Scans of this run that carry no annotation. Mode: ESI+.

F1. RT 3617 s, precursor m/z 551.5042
55.0551; 1561
57.0343; 1952
57.0707; 6558
59.0500; 10000
67.0550; 2568
69.0706; 4380
71.0863; 5967
81.0705; 6934
83.0862; 4412
85.1019; 3086
87.0446; 1588
95.0861; 8267
97.1017; 3064
109.1015; 4270
111.1171; 1154
117.0913; 1520
123.1172; 1937
137.1322; 1122

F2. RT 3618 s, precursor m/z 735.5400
157.1223; 2460
174.9921; 1276
175.1329; 6040
184.0733; 10000
225.0912; 814
233.1745; 2634
250.9998; 737
279.1378; 1403
313.2745; 1060
335.2000; 1414
391.2625; 1705
392.2663; 754
479.2317; 856
551.5008; 983
605.3757; 5615
606.3785; 2678
607.3821; 894
661.4423; 1065

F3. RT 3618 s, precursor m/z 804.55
168.0784; 690
175.1329; 536
184.0733; 1172
189.0157; 599
196.0730; 489
301.1406; 2883
302.1440; 635
413.2658; 10000
414.2690; 3308
415.2722; 598

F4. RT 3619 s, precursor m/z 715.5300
149.0233; 8276
150.0267; 947
157.1222; 3188
167.0339; 843
175.1329; 8076
176.1362; 928
227.2005; 5200
233.1746; 3254
423.1714; 1042
447.2920; 1448
479.2344; 2744
505.3348; 1611
549.3128; 2976
563.3746; 1219
605.3754; 10000
621.4169; 1201
679.4610; 1759
713.6521; 870

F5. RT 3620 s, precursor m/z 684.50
149.1323; 1047
151.1481; 1240
165.1638; 1515
175.1331; 1255
177.1637; 3162
179.1793; 1404
189.1637; 1049
191.1795; 890
205.1950; 2620
259.2417; 4412
260.2455; 880
261.2574; 5986
359.0281; 1019
361.2729; 942
363.2889; 10000
364.2919; 1318
649.5169; 1163
651.5338; 1411

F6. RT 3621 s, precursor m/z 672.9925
193.1952; 2949
205.1952; 2996
206.1986; 2251
227.2003; 10000
228.2032; 1476
233.1746; 4873
261.2573; 6499
262.2609; 4934
263.2724; 3574
327.2893; 3242
363.2888; 9414
364.2924; 8438
365.3000; 5801
366.3049; 1429
393.2983; 2832
652.5358; 2734
653.5449; 3303
654.5535; 1415

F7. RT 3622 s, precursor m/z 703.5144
149.0234; 4336
157.1224; 4207
159.1377; 823
175.1329; 10000
176.1361; 1025
227.2004; 1400
233.1744; 4165
285.0097; 681
291.2166; 793
312.3262; 2455
327.0771; 707
389.2514; 948
447.2926; 1472
462.3711; 798
505.3355; 1554
563.3781; 1112
621.4160; 1635
679.4598; 1566

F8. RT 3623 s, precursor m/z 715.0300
149.0234; 10000
150.0267; 887
157.1222; 4192
159.1380; 859
167.0337; 1093
175.1330; 9849
176.1365; 1075
227.2005; 5488
233.1747; 4912
291.2173; 1175
474.4167; 1323
479.2363; 1190
505.3318; 861
549.3139; 1279
605.3757; 5229
621.4179; 905
679.4562; 990
712.6422; 1133

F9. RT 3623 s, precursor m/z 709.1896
149.0234; 1243
157.1224; 4104
159.1381; 984
173.1174; 553
175.1330; 10000
176.1364; 1096
177.1637; 594
227.2004; 822
233.1746; 4707
234.1784; 614
251.1852; 663
291.2164; 892
309.2270; 588
367.2687; 609
460.4004; 2888
461.4007; 575
591.4968; 851
707.5768; 1192

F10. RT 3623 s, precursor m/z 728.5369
157.1223; 3896
159.1378; 1072
162.0218; 1051
175.1330; 10000
176.1364; 913
225.0908; 1204
233.1746; 4602
251.1065; 1479
291.2160; 1112
299.0615; 952
474.4167; 3176
475.4192; 1752
476.4240; 846
505.3343; 958
563.3772; 872
621.4188; 1057
679.4587; 863
726.6560; 2452

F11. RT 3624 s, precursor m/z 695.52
149.0234; 9990
150.0268; 1136
157.0860; 4771
157.1224; 3845
167.0342; 1351
175.1331; 10000
205.1950; 1333
233.1749; 5210
301.1409; 2472
363.2889; 2612
413.2658; 8560
414.2691; 2499
447.2914; 1423
505.3354; 1366
563.3765; 1152
621.4166; 1088
679.4599; 1125
693.5384; 6304

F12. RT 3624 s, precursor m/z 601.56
135.1169; 519
137.1323; 1251
151.1480; 784
157.1222; 609
175.1329; 1696
313.2735; 7539
314.2765; 3154
315.2795; 463
325.2730; 966
326.2765; 1162
327.2889; 10000
328.2922; 5391
329.2950; 703
505.3348; 413
564.5056; 2479
565.5181; 7793
566.5220; 4712
567.5264; 1104

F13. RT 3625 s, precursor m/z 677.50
145.1013; 778
149.0233; 2715
149.1327; 473
157.1223; 4216
159.1382; 801
175.1330; 10000
176.1363; 1072
197.0809; 956
225.0429; 784
233.1747; 4539
251.1851; 753
288.2898; 1642
291.2171; 911
393.2981; 882
447.2921; 1573
505.3384; 1458
563.3762; 887
621.4164; 928

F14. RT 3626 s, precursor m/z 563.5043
55.0551; 1103
57.0344; 1890
57.0707; 2778
59.0500; 10000
67.0550; 2015
69.0706; 2644
71.0863; 2389
81.0705; 3777
83.0861; 3137
85.1018; 1278
87.0446; 2006
95.0861; 5127
97.1017; 2294
109.1016; 3088
117.0913; 1224
121.1014; 1315
123.1172; 1375
135.1169; 829

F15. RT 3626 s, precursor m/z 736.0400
157.1223; 2578
167.0338; 1061
174.9920; 1595
175.1329; 6665
184.0733; 10000
233.1742; 2649
279.1369; 941
313.2728; 1045
335.2003; 1028
391.2627; 1039
479.2344; 1000
549.3135; 1093
551.5047; 1831
563.3751; 825
605.3754; 6689
606.3786; 3213
607.3795; 985
679.4625; 977

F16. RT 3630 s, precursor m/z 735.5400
157.1223; 2783
174.9922; 1873
175.1330; 7339
184.0734; 10000
233.1746; 2937
250.9993; 878
291.2165; 878
447.2919; 776
479.2349; 1221
549.3126; 1251
563.3757; 826
605.3754; 6914
606.3796; 3398
607.3818; 833
621.4185; 942
661.4404; 1267
662.4417; 764
679.4593; 768

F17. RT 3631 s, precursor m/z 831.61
175.1330; 7847
184.0733; 3291
197.0806; 1375
221.0837; 1415
225.0428; 2844
233.1744; 3652
239.0948; 5552
285.0095; 6021
299.0613; 10000
300.0616; 1957
344.9756; 2212
355.0695; 9111
356.0700; 2269
359.0282; 5752
360.0292; 1407
413.2658; 2365
418.9945; 1793
441.2958; 1658

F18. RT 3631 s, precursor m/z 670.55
149.0234; 5610
149.1325; 1400
151.1481; 2249
163.1480; 1099
165.1638; 2487
175.1329; 1759
177.1637; 1083
179.1794; 2202
191.1792; 1613
205.1952; 3162
227.2001; 1665
233.1746; 795
261.2575; 6665
262.2608; 1770
363.2889; 10000
364.2924; 3218
651.5343; 1992
652.5353; 1102

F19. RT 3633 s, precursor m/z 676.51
149.0234; 3542
150.0267; 822
157.1223; 4492
159.1378; 969
175.1330; 10000
176.1362; 1273
233.1746; 3767
251.1849; 775
288.2905; 1011
291.2164; 812
367.1082; 969
389.2502; 798
393.2970; 1299
447.2926; 1272
505.3359; 1125
549.3115; 1127
563.3784; 1072
621.4222; 1245

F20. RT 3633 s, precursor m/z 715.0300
149.0234; 10000
150.0265; 878
157.1224; 3625
159.1381; 1025
167.0341; 984
175.1331; 8872
227.2006; 5210
233.1747; 4016
389.2502; 906
447.2932; 1049
474.4183; 1220
479.2354; 1436
505.3328; 1121
549.3126; 1288
563.3758; 1272
605.3755; 6558
679.4610; 1060
712.6463; 966

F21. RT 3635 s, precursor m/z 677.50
149.0235; 2399
157.1223; 4062
159.1380; 852
175.1330; 10000
176.1360; 1033
233.1747; 4158
251.1847; 729
288.2907; 1508
291.2171; 732
367.1085; 697
367.2685; 734
389.2513; 784
401.3050; 673
447.2908; 1194
505.3329; 1254
549.3112; 1020
563.3749; 1427
621.4166; 1344

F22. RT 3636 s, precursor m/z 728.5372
157.1224; 4216
159.1380; 943
160.0427; 3379
162.0220; 4609
175.1330; 10000
176.1365; 1049
225.0912; 958
233.1747; 4753
251.1068; 1332
291.2162; 1146
447.2932; 1052
474.4167; 3916
475.4194; 1854
505.3342; 1016
563.3769; 1001
621.4172; 1129
679.4595; 1256
726.6618; 1815

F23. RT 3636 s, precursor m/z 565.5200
55.0550; 1395
57.0343; 1578
57.0707; 5479
59.0500; 10000
67.0550; 2101
69.0707; 4636
71.0863; 4602
81.0705; 5894
83.0862; 5254
85.1018; 3542
87.0446; 1738
95.0861; 8384
97.1017; 3850
109.1016; 5269
117.0910; 1608
123.1170; 2416
282.2784; 3386
310.3097; 3550

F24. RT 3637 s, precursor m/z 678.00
145.1011; 878
149.0230; 2155
157.1223; 4963
159.1378; 1288
175.1330; 10000
176.1362; 1107
233.1747; 4534
288.2899; 1705
367.1073; 991
387.2876; 1029
389.2502; 874
393.2972; 1219
447.2925; 1550
495.2662; 4033
505.3341; 1278
551.3278; 2279
563.3729; 1599
621.4208; 1609

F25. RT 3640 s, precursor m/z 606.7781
133.0859; 580
135.1171; 721
149.0230; 582
157.1223; 1378
175.1330; 3335
176.1361; 450
233.1745; 1156
276.2685; 986
280.2626; 508
294.2788; 10000
295.2822; 1337
306.2786; 1218
313.2724; 794
325.2727; 1370
327.2893; 1160
337.2731; 471
339.2890; 878
589.5168; 428

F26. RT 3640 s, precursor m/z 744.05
157.1224; 4329
160.0425; 1628
162.0218; 2291
167.0554; 1335
175.1330; 10000
184.0734; 6514
225.0422; 1254
227.2008; 2710
233.1749; 4001
285.0089; 2837
299.0617; 4976
300.0615; 2351
301.1402; 1151
355.0698; 2344
359.0284; 2561
360.0280; 1288
413.2656; 5117
414.2710; 1581

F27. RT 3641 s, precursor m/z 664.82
149.0235; 2256
149.1325; 1544
157.1225; 3994
175.1330; 10000
177.1637; 3628
233.1743; 3857
259.2421; 7305
261.2574; 1667
294.2790; 3020
306.2791; 3196
359.0284; 5586
361.2734; 3547
363.2890; 8198
439.2030; 3540
495.2662; 8296
496.2699; 3198
551.3347; 1321
649.5192; 2383

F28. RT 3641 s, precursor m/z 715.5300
149.0235; 9380
157.1224; 4341
175.1330; 10000
176.1364; 985
227.2005; 6309
233.1749; 5024
291.2167; 1049
299.0611; 975
389.2510; 1260
423.1714; 852
447.2922; 1274
479.2351; 2440
505.3358; 1940
549.3143; 2427
563.3766; 1610
605.3760; 9712
621.4174; 1777
679.4607; 1494

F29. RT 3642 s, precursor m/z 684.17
149.0234; 2502
149.1325; 1151
151.1481; 1685
157.1225; 1495
163.1482; 1057
165.1637; 2084
175.1329; 3997
177.1637; 1986
179.1795; 1757
191.1795; 1272
205.1951; 3130
233.1746; 1412
259.2421; 2551
261.2574; 7856
359.0283; 1018
361.2751; 1118
363.2890; 10000
651.5338; 2222

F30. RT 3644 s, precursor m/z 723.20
157.1224; 3940
159.1380; 1093
175.1330; 10000
176.1363; 1016
184.0734; 1736
223.0633; 736
225.0428; 1056
233.1746; 4563
291.2173; 870
299.0609; 1112
413.2655; 1853
472.3996; 739
474.4156; 2729
486.4175; 1376
505.3346; 786
563.3770; 731
621.4177; 841
679.4591; 922

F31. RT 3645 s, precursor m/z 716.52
149.0233; 10000
157.1223; 3684
175.1331; 8340
225.0421; 1024
227.2005; 6562
233.1746; 3645
299.0616; 1055
389.2518; 1794
423.1728; 1178
447.2917; 2118
479.2347; 2556
505.3337; 2107
549.3136; 2330
563.3787; 1923
605.3752; 8945
606.3779; 2666
621.4165; 2107
679.4578; 1882

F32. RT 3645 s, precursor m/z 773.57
175.1330; 2837
184.0735; 10000
191.1430; 819
233.1749; 1392
383.2052; 803
413.2681; 790

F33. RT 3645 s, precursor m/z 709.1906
149.0234; 1306
157.1224; 3840
159.1380; 845
173.1174; 518
175.1330; 10000
176.1363; 999
227.2004; 649
233.1746; 4243
234.1779; 642
251.1853; 536
291.2166; 901
309.2262; 504
320.2557; 525
367.2685; 542
413.2671; 436
460.4012; 1238
597.4453; 477
679.4615; 454

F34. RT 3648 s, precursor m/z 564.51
117.0914; 432
123.1171; 468
281.2950; 2332
282.2785; 9868
283.2824; 1492
299.3052; 1199
309.3265; 2395
310.3097; 10000
311.3132; 1530
327.3365; 1171

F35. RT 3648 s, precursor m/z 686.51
149.0234; 4060
149.1325; 1133
151.1480; 2242
157.1223; 1217
163.1481; 998
165.1638; 2571
175.1329; 2837
177.1637; 1384
179.1795; 1998
191.1798; 1265
205.1951; 3096
233.1749; 1327
259.2416; 933
261.2574; 8135
262.2607; 1776
363.2889; 10000
364.2922; 2197
651.5340; 1849

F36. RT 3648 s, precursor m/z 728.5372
157.1224; 3892
159.1380; 919
160.0427; 1039
162.0220; 1170
175.1330; 10000
176.1364; 1008
233.1747; 4568
251.1067; 1009
291.2162; 1140
299.0613; 1013
447.2932; 1193
474.4172; 2856
475.4188; 1473
488.4332; 1119
505.3342; 1251
563.3776; 1172
679.4607; 1147
726.6615; 1776

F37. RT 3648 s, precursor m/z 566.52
281.2950; 2278
282.2784; 10000
283.2820; 2539
299.3058; 1130
309.3262; 2303
310.3096; 9897
311.3133; 2537
327.3364; 1055

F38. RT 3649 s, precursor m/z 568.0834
123.1171; 810
149.0234; 520
157.1225; 622
175.1330; 1417
227.2006; 981
281.2950; 2263
282.2782; 10000
283.2820; 3740
299.2577; 976
299.3057; 1022
300.3085; 525
309.3261; 2125
310.3090; 9336
311.3128; 4167
313.2733; 1554
327.2893; 760
327.3362; 852
551.5024; 1228

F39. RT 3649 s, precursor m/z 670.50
149.0233; 6045
149.1324; 1340
151.1481; 2456
157.1224; 1243
165.1639; 2749
175.1329; 3606
179.1795; 2366
191.1794; 1630
205.1951; 3252
227.2002; 2812
233.1748; 1635
261.2575; 6836
262.2607; 1909
285.0095; 1866
355.0703; 1270
363.2888; 10000
364.2922; 3147
651.5343; 1843

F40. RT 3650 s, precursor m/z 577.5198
55.0551; 539
57.0344; 1735
57.0707; 1342
59.0500; 10000
67.0550; 820
69.0706; 1676
71.0863; 1218
81.0705; 1885
83.0861; 1715
85.1018; 687
87.0447; 1709
95.0861; 2385
97.1017; 1375
99.0810; 859
109.1016; 1307
115.0757; 922
117.0913; 1554
123.1171; 684

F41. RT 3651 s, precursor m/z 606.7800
135.1169; 457
157.1224; 851
175.1331; 1938
233.1748; 667
276.2683; 940
294.2790; 10000
306.2791; 1033
313.2729; 562
325.2737; 1664
339.2893; 833
604.4988; 480

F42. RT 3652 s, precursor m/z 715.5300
149.0234; 10000
150.0267; 883
157.1223; 3735
159.1380; 905
167.0338; 951
175.1329; 9043
176.1364; 1039
177.0547; 964
227.2004; 6084
233.1747; 4004
299.0610; 941
389.2499; 1113
447.2920; 1635
505.3344; 1638
563.3777; 1353
605.3757; 2253
621.4191; 1498
679.4596; 1537

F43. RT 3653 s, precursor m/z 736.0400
157.1223; 3936
159.1384; 938
167.0339; 1153
174.9923; 2207
175.1330; 10000
176.1366; 976
184.0734; 5073
233.1749; 3936
234.1781; 812
250.9990; 881
291.2166; 1005
447.2939; 1208
505.3351; 1165
563.3740; 1425
605.3742; 2157
606.3806; 1034
621.4206; 1415
679.4579; 1428

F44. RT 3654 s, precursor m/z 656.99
145.1013; 603
149.0233; 920
157.1224; 4128
159.1382; 828
175.1330; 10000
176.1362; 865
227.2003; 3208
233.1746; 4458
251.1834; 629
291.2159; 1009
294.2787; 585
309.2275; 721
389.2498; 805
447.2925; 1146
505.3389; 975
563.3776; 1195
582.2479; 570
621.4183; 1437

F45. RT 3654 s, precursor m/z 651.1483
135.1166; 1031
149.0234; 1545
149.1324; 907
157.1224; 4226
159.1381; 855
165.1639; 811
175.1329; 10000
176.1359; 931
189.1635; 794
205.1950; 803
233.1746; 4431
261.2572; 1622
343.0567; 1963
363.2891; 1332
391.2837; 917
405.2995; 818
469.1954; 917
649.5180; 1393

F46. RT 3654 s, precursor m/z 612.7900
135.1168; 1385
137.1324; 1177
175.1329; 2773
227.2005; 2820
233.1749; 1229
285.0095; 1350
294.2787; 1261
313.2733; 7979
314.2768; 1543
325.2734; 6934
326.2770; 1943
327.2890; 9580
328.2922; 1567
339.2892; 3936
355.0688; 1146
577.5188; 10000
578.5227; 5024
579.5324; 4746

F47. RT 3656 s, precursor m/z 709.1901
149.0234; 1248
157.1223; 3953
159.1380; 883
173.1174; 497
175.1329; 10000
176.1362; 1209
225.0421; 587
227.2003; 736
233.1745; 4297
234.1777; 590
251.1850; 569
291.2163; 944
299.0611; 657
309.2273; 560
460.3999; 1877
505.3332; 541
621.4173; 505
679.4586; 566

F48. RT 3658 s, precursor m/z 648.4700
135.1169; 2085
149.0233; 2629
157.1225; 4089
159.1381; 438
163.1481; 726
175.1330; 10000
176.1360; 1140
177.1640; 1211
189.1634; 462
233.1747; 3960
234.1779; 433
259.2426; 2795
291.2156; 412
361.2737; 934
363.2888; 1152
391.2830; 1613
447.2919; 410
621.4142; 414

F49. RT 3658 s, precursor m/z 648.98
135.1169; 1371
149.0234; 2771
149.1324; 465
157.1223; 4324
159.1380; 916
175.1330; 10000
176.1362; 735
177.1640; 756
179.1792; 418
233.1749; 2852
259.2415; 1276
261.2571; 478
291.2165; 743
309.2267; 734
343.0541; 2200
363.2880; 1208
391.2851; 1569

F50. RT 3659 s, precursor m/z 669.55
151.1481; 2423
165.1638; 2395
175.1330; 3081
177.1637; 1372
179.1794; 1824
191.1796; 1447
205.1951; 2932
225.0427; 1395
261.2575; 7041
262.2608; 1442
285.0093; 4907
299.0615; 3123
355.0697; 3943
356.0701; 1410
359.0281; 2598
363.2890; 10000
364.2925; 2439
651.5342; 1857

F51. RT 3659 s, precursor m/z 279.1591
57.0707; 1423
95.0861; 444
118.9429; 687
136.9532; 588
149.0233; 10000
150.0266; 935
160.9895; 591
179.0001; 1412

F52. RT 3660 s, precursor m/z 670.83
149.0233; 10000
151.1482; 2170
165.1638; 2202
175.1329; 3276
179.1794; 1897
191.1794; 1450
205.1951; 2932
227.2004; 2959
233.1747; 1443
261.2574; 6104
262.2610; 1553
285.0091; 4028
299.0613; 2612
355.0696; 3320
356.0700; 1476
363.2889; 8486
364.2922; 2480
651.5346; 1572

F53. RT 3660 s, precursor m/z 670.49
149.0234; 10000
151.1481; 2642
165.1639; 2477
175.1330; 4250
179.1793; 2377
205.1953; 3162
227.2004; 3674
233.1750; 1566
261.2575; 6733
262.2605; 1641
285.0095; 4683
299.0618; 2891
355.0698; 3875
356.0699; 1595
359.0284; 1688
363.2890; 8804
364.2923; 2629
651.5359; 1982

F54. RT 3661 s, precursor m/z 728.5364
157.1225; 3884
159.1379; 1161
175.1330; 10000
176.1363; 1233
225.0425; 1208
233.1748; 4631
291.2162; 1192
299.0608; 1459
355.0699; 878
447.2935; 1024
474.4177; 1625
488.4319; 3206
489.4343; 1294
505.3361; 1514
563.3754; 1049
621.4193; 1063
679.4639; 1050
726.6602; 2273

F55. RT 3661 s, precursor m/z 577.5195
55.0551; 418
57.0343; 1613
57.0707; 1085
59.0500; 10000
67.0550; 770
69.0706; 1351
71.0863; 1129
81.0705; 1685
83.0861; 1266
85.1018; 688
87.0446; 1742
95.0860; 2061
97.1016; 1104
99.0808; 730
109.1015; 1092
115.0756; 869
117.0913; 1512
123.1170; 480

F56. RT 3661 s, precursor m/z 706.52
223.0638; 4045
225.0426; 7354
226.0429; 1946
227.0405; 1334
227.2001; 1199
233.1744; 6616
285.0091; 4587
299.0615; 10000
300.0627; 2837
301.0589; 2091
327.0778; 4326
355.0696; 4900
356.0707; 1761
359.0279; 2991
453.2180; 5786
454.2203; 1876
579.3615; 4126
580.3634; 1798

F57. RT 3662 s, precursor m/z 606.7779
135.1169; 426
157.1223; 994
175.1330; 2247
233.1743; 914
276.2685; 1173
294.2789; 10000
295.2823; 1056
313.2747; 430
325.2734; 828
327.2899; 479
339.2894; 614

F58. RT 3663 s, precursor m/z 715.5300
149.0233; 9683
157.1223; 3811
160.0427; 6235
162.0220; 7095
175.1329; 10000
223.0633; 2827
225.0426; 5332
227.2005; 6763
233.1745; 4309
283.2626; 1355
285.0086; 3203
299.0618; 6050
300.0623; 2120
301.0594; 1520
355.0690; 2966
359.0293; 1593
605.3737; 1886
621.4160; 1427

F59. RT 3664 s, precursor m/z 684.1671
149.0235; 3401
157.1224; 2277
165.1638; 2416
175.1329; 5156
177.1635; 2013
179.1797; 1868
205.1950; 3389
223.0632; 1903
225.0428; 3105
233.1748; 2238
259.2415; 2002
261.2575; 7930
285.0091; 4080
299.0615; 4736
355.0700; 3601
359.0280; 5234
363.2886; 10000
651.5332; 3652

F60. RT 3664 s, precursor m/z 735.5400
157.1222; 4377
167.0343; 1051
174.9922; 2441
175.1330; 10000
176.1364; 1310
184.0040; 1757
184.0733; 6450
225.0421; 1042
233.1744; 4004
251.0006; 1216
291.2158; 1144
299.0604; 1119
447.2935; 1053
505.3327; 876
563.3761; 880
605.3716; 1019
621.4170; 1134
679.4578; 1234

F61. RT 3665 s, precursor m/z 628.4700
135.1169; 727
149.0234; 5474
157.1225; 2600
167.0340; 701
175.1330; 5410
227.2004; 10000
228.2034; 1393
233.1738; 1763
294.2794; 1392
295.2800; 1171
313.2728; 857
325.2730; 1229
327.2885; 1665
339.2882; 1270
389.2502; 789
563.3754; 952
591.5286; 1021
621.4188; 740

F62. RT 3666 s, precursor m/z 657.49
149.0233; 823
157.1223; 4333
159.1378; 1026
173.1327; 759
175.1328; 10000
176.1362; 989
227.2003; 3701
228.2035; 666
233.1747; 4033
291.2155; 762
327.2904; 737
389.2496; 860
413.2660; 699
447.2914; 1431
505.3327; 1665
526.2617; 843
563.3773; 1521
621.4185; 1260

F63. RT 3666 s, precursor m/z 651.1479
135.1169; 1121
149.0236; 1072
157.1223; 3918
159.1379; 960
175.1329; 10000
176.1364; 816
179.1793; 530
205.1950; 820
233.1749; 4480
261.2567; 1713
343.0549; 3914
344.0576; 956
359.0290; 883
363.2882; 1318
391.2827; 511
405.3005; 853
469.1959; 2006
649.5175; 1415

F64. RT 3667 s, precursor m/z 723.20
157.1223; 4126
175.1329; 10000
176.1363; 1056
184.0735; 1234
233.1746; 4644
299.0614; 1565
309.2787; 1688
327.0777; 1031
389.2504; 1172
413.2659; 2107
447.2928; 1489
453.2187; 1793
474.4155; 2666
505.3342; 1670
563.3759; 1582
579.3596; 1515
621.4183; 1583
679.4592; 2021

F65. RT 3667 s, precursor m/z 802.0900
167.0339; 745
184.0733; 684
301.1407; 2620
413.2660; 10000
414.2691; 1202

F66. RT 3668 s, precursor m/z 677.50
149.0235; 688
157.1223; 1302
175.1331; 3225
223.0642; 600
225.0427; 1085
233.1745; 1262
285.0093; 1328
288.2888; 493
299.0616; 1940
300.0619; 630
355.0700; 745
359.0276; 859
399.1175; 836
455.1802; 4158
511.2430; 10000
563.3774; 458
565.2904; 447
621.4200; 465

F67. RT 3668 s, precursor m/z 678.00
149.0234; 629
157.1224; 1022
175.1330; 2098
233.1747; 927
288.2895; 410
399.1179; 1000
455.1802; 4128
456.1838; 686
495.2680; 695
511.2428; 10000
512.2462; 2091

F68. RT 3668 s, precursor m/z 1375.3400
149.0448; 1833
167.0555; 5898
225.0427; 3884
239.0948; 1741
268.9761; 1591
285.0091; 10000
286.0094; 5225
287.0069; 6611
288.0069; 1829
299.0615; 7510
300.0620; 4424
301.0591; 4993
355.0698; 1937
357.0680; 1860
359.0280; 5474
360.0284; 3994
361.0260; 5278
362.0262; 2234

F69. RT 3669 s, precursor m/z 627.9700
149.0233; 5581
157.1223; 2798
167.0338; 721
175.1330; 5962
227.2005; 10000
228.2038; 1257
233.1745; 2360
294.2785; 3494
295.2819; 1196
313.2745; 767
325.2735; 1772
326.2768; 769
327.2890; 1246
339.2887; 2072
413.2655; 714
447.2916; 708
563.3787; 730
591.5329; 970

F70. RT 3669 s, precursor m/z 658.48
149.0235; 1138
157.1223; 4233
159.1380; 833
173.1328; 737
175.1330; 10000
176.1365; 987
227.2002; 2561
233.1745; 4282
291.2162; 845
309.2262; 923
313.2743; 5288
341.3037; 1201
389.2495; 1552
447.2923; 1998
505.3347; 2100
563.3763; 1975
621.4179; 1852
622.4252; 811

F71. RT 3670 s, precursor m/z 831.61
175.1331; 10000
184.0733; 3979
225.0430; 3010
233.1747; 4780
239.0945; 3938
285.0097; 3518
299.0614; 7915
300.0612; 1349
301.1411; 1368
355.0696; 5747
356.0700; 1320
359.0284; 4719
360.0286; 1423
413.2658; 6138
441.2992; 1584
621.4197; 1438
737.4993; 1696
795.5364; 1604

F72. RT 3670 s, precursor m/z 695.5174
149.0234; 3569
157.1224; 1663
175.1330; 3645
223.0636; 4836
225.0427; 9131
226.0432; 2170
227.0217; 1759
233.1749; 1768
285.0092; 6260
286.0094; 1924
299.0616; 10000
300.0622; 3413
301.0592; 2173
355.0698; 4626
356.0703; 2186
359.0280; 4141
360.0288; 1974
511.2432; 5020

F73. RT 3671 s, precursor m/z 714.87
149.0234; 10000
157.1223; 4182
160.0427; 4976
162.0219; 6187
175.1329; 9985
223.0638; 1708
225.0428; 2512
227.2005; 5083
233.1746; 4448
283.2633; 1353
285.0093; 1871
291.2164; 1239
299.0612; 3320
309.2781; 1200
355.0700; 1759
359.0272; 1205
460.3997; 1202
679.4579; 1162

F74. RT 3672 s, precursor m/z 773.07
175.1330; 7402
176.1366; 817
184.0734; 10000
191.1431; 2473
225.0428; 1108
233.1747; 3501
285.0091; 834
291.2169; 865
299.0613; 1266
355.0707; 654
383.2042; 1808
413.2661; 2111
414.2696; 797
505.3353; 688
565.2900; 724
621.4137; 731
679.4561; 737
737.5027; 720

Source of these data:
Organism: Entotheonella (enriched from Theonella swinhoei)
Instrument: Q Exactive
Study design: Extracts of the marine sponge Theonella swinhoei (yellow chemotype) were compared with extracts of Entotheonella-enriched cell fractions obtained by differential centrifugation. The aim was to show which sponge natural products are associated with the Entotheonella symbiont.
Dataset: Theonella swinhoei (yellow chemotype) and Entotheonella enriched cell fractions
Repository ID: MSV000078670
